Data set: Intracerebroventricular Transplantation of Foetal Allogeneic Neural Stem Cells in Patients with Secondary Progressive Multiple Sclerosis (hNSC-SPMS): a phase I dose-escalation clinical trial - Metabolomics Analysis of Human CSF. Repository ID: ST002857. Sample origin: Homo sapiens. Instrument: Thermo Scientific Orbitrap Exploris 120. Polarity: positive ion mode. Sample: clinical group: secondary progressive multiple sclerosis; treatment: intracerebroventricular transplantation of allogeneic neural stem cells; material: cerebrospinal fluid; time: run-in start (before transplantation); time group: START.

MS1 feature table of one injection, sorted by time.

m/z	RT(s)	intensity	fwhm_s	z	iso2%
241.1022	136	2.3e5	1	-	-
235.1329	136	1.5e5	1	-	-
371.3268	136	1.2e5	2	1	-
253.1798	136	7.1e4	1	-	-
275.1619	136	5.6e4	1	-	-
141.9586	136	7.8e5	2	-	-
298.0816	136	7.6e5	1	-	-
224.0633	136	7.5e5	1	-	-
113.0711	136	7.1e5	1	-	-
124.0871	136	6.4e5	1	-	-
299.0618	136	5.5e5	1	-	-
83.0605	136	4.6e5	1	-	-
135.0030	136	3.4e5	1	-	-
310.2353	136	2.6e5	1	-	-
281.0511	136	2.6e5	1	-	-
198.1852	136	2.3e5	1	-	-
87.0918	136	1.9e5	2	-	-
322.0777	136	1.7e5	1	-	-
369.0123	136	1.7e5	1	-	-
180.9898	136	1.5e5	2	-	-
392.3136	136	1.4e5	2	1	-
315.0931	136	1.4e5	1	-	-
390.9944	136	1.3e5	1	-	-
301.1386	136	1.3e5	1	-	-
140.0683	136	1.2e5	1	-	-
352.3211	136	1.2e5	2	-	-
264.0902	136	1.0e5	2	-	-
186.9810	136	1.0e5	2	-	-
440.8694	136	9.3e4	5	-	-
300.0608	136	9.2e4	1	-	-
181.9882	136	8.1e4	2	-	-
410.0156	136	7.7e4	1	-	-
138.9954	136	7.3e4	2	-	-
458.9819	136	6.8e4	1	-	-
393.3088	136	6.6e4	1	-	-
207.0321	136	6.0e4	1	-	-
408.3085	136	5.2e4	9	-	-
367.2456	136	7.8e5	2	1	-
338.0739	136	2.2e5	2	-	-
339.0719	136	1.9e5	1	-	-
307.2479	136	1.6e5	1	-	-
332.1196	136	1.5e5	1	-	-
231.1355	136	1.3e5	1	-	-
373.2562	136	8.7e4	1	-	-
324.2744	136	8.2e4	1	-	-
249.1825	136	5.0e5	1	-	-
227.2005	136	1.9e5	1	-	-
307.1880	136	1.7e5	1	-	-
327.2531	136	1.5e5	3	1	-
179.1542	136	1.5e5	2	-	-
347.1830	136	8.9e4	1	-	-
111.5220	136	7.0e4	6	-	-
217.1621	136	5.7e4	3	-	-
285.2036	137	4.3e5	1	-	-
433.0474	137	1.2e5	1	-	-
402.3578	137	1.1e5	4	1	-
313.2348	137	7.2e4	1	-	-
415.0368	137	6.5e4	3	-	-
211.0787	137	5.2e4	2	-	-
214.1260	137	2.4e5	1	-	-
299.2581	137	2.0e5	1	-	-
281.2475	137	1.2e5	1	-	-
129.1275	137	1.1e5	1	-	-
391.0912	137	6.1e5	1	1	-
264.0353	137	6.0e5	1	-	-
361.2326	137	4.1e5	1	-	-
216.9227	137	3.9e5	13	-	-
284.5486	137	2.3e5	1	-	-
585.0722	137	1.9e5	2	-	-
481.0607	137	1.9e5	1	-	-
435.0550	137	1.6e5	1	-	-
218.9197	137	1.1e5	13	-	-
641.0676	137	9.6e4	1	-	-
265.0334	137	9.2e4	1	-	-
210.1852	137	8.0e4	2	-	-
80.9479	137	7.5e4	2	-	-
840.1575	137	7.3e4	2	1	60
495.0218	137	7.1e4	3	-	-
636.1122	137	5.4e4	1	-	-
810.5996	137	5.3e4	7	-	-
242.9255	137	5.1e4	2	-	-
316.2248	137	7.4e5	1	1	-
558.1348	137	7.3e5	1	1	-
327.2143	137	3.8e5	1	1	-
294.2428	137	3.6e5	1	1	-
523.0976	137	2.9e5	1	1	-
195.1016	137	2.8e5	1	-	-
323.1230	137	2.1e5	1	-	-
845.1134	137	1.0e5	2	1	46
512.9979	137	9.7e4	1	-	-
363.2142	137	6.8e4	1	-	-
534.9803	137	5.0e4	1	-	-
186.1852	138	5.9e5	1	-	-
555.0793	138	2.1e5	1	-	-
199.1692	138	1.9e5	1	-	-
111.1170	138	1.0e5	1	-	-
110.5205	138	8.5e4	7	-	-
281.1384	138	7.6e4	1	-	-
132.5313	138	4.9e4	9	-	-
182.0092	138	4.3e5	1	-	-
110.5219	138	3.5e5	7	-	-
244.2271	138	2.8e5	1	-	-
299.0617	138	2.6e5	1	-	-
350.3054	138	2.4e5	2	1	-
281.0513	138	8.7e4	2	-	-
315.0931	138	4.1e5	1	-	-
509.0739	138	4.0e5	2	1	22
225.0429	138	1.6e5	1	-	-
491.0859	138	1.5e5	1	-	-
260.0182	138	1.2e5	1	-	-
205.0171	138	1.1e5	7	-	-
503.0660	138	1.1e5	1	1	27
248.0589	138	1.1e5	2	-	-
857.1862	138	1.0e5	2	1	77
322.0778	138	1.0e5	1	-	-
356.0689	138	6.9e4	1	-	-
357.0668	138	6.5e4	1	-	-
373.0805	138	6.4e4	3	-	-
510.1677	138	5.3e4	2	-	-
355.0699	138	3.1e5	2	-	-
325.2010	138	2.0e5	1	-	-
691.0444	138	1.3e5	1	-	-
317.2088	138	7.7e4	1	-	-
852.2304	138	7.3e4	2	1	62
468.0843	138	6.0e4	1	-	-
917.1530	138	5.8e4	10	-	-
276.1595	139	8.8e5	1	1	-
347.1829	139	3.1e5	1	-	-
473.0400	139	2.6e5	1	1	23
451.0579	139	1.6e5	1	1	-
913.1982	139	1.2e5	5	1	-
90.0085	139	8.2e4	5	-	-
163.9905	139	5.0e4	13	-	-
113.0711	139	8.4e5	1	-	-
124.0871	139	7.2e5	1	-	-
85.0762	139	7.1e5	2	-	-
83.0605	139	6.9e5	1	-	-
99.0555	139	4.9e5	1	-	-
128.1183	139	2.8e5	2	-	-
87.0918	139	2.4e5	1	-	-
406.2928	139	2.1e5	4	-	-
163.0978	139	1.2e5	2	-	-
101.0711	139	1.0e5	2	-	-
122.0714	139	8.1e4	1	-	-
179.0927	139	7.6e4	1	-	-
155.1291	139	5.7e4	4	-	-
289.1410	139	2.4e5	1	-	-
427.0887	139	1.4e5	1	-	-
304.2247	139	1.0e5	1	-	-
480.1573	139	6.5e4	1	-	-
485.1128	140	4.4e5	1	1	-
357.0493	140	3.3e5	2	-	-
404.2772	140	2.5e5	1	1	-
359.2405	140	2.4e5	1	-	-
354.2851	140	1.6e5	1	-	-
368.3160	140	1.5e5	2	1	-
912.1978	140	1.3e5	5	-	-
186.1852	140	1.3e5	1	-	-
364.2846	140	1.0e5	2	-	-
358.0481	140	7.3e4	2	-	-
359.0461	140	5.0e4	2	-	-
371.2404	140	1.6e5	1	-	-
118.5278	140	1.1e5	6	-	-
415.2667	140	9.0e4	1	-	-
440.8693	140	6.7e4	5	-	-
429.0888	140	7.7e5	1	1	20
407.1830	140	6.7e5	1	1	-
390.2980	140	5.9e5	4	1	-
251.1278	140	2.1e5	1	-	-
555.0795	140	7.8e4	1	-	-
328.2175	140	7.8e4	1	-	-
372.8818	140	6.7e4	5	-	-
336.2509	140	5.6e4	2	-	-
382.0713	140	5.4e4	3	2	-
449.1639	140	3.4e5	1	-	-
332.3312	140	3.4e5	4	1	-
178.0685	140	2.3e5	1	-	-
294.2639	140	1.1e5	1	-	-
277.2373	140	1.1e5	1	-	-
393.2612	140	1.0e5	5	-	-
381.2612	140	9.3e4	2	-	-
972.1647	140	7.5e4	2	1	47
718.1337	140	5.0e4	3	-	-
309.2061	141	4.3e5	1	-	-
644.1901	141	4.1e5	2	1	31
198.1852	141	1.7e5	1	-	-
595.1374	141	1.7e5	2	1	32
319.2244	141	1.6e5	1	1	-
171.0950	141	1.4e5	1	-	-
297.2424	141	6.5e4	1	-	-
442.2589	141	4.7e5	1	1	-
397.2010	141	4.4e5	1	1	-
388.2823	141	3.7e5	1	1	-
649.1455	141	2.0e5	2	1	31
440.2432	141	1.7e5	1	-	-
366.3003	141	1.6e5	1	1	-
263.1278	141	1.2e5	2	-	-
435.1569	141	8.9e4	1	-	-
197.1536	141	7.8e4	1	-	-
716.1937	141	5.7e4	3	1	43
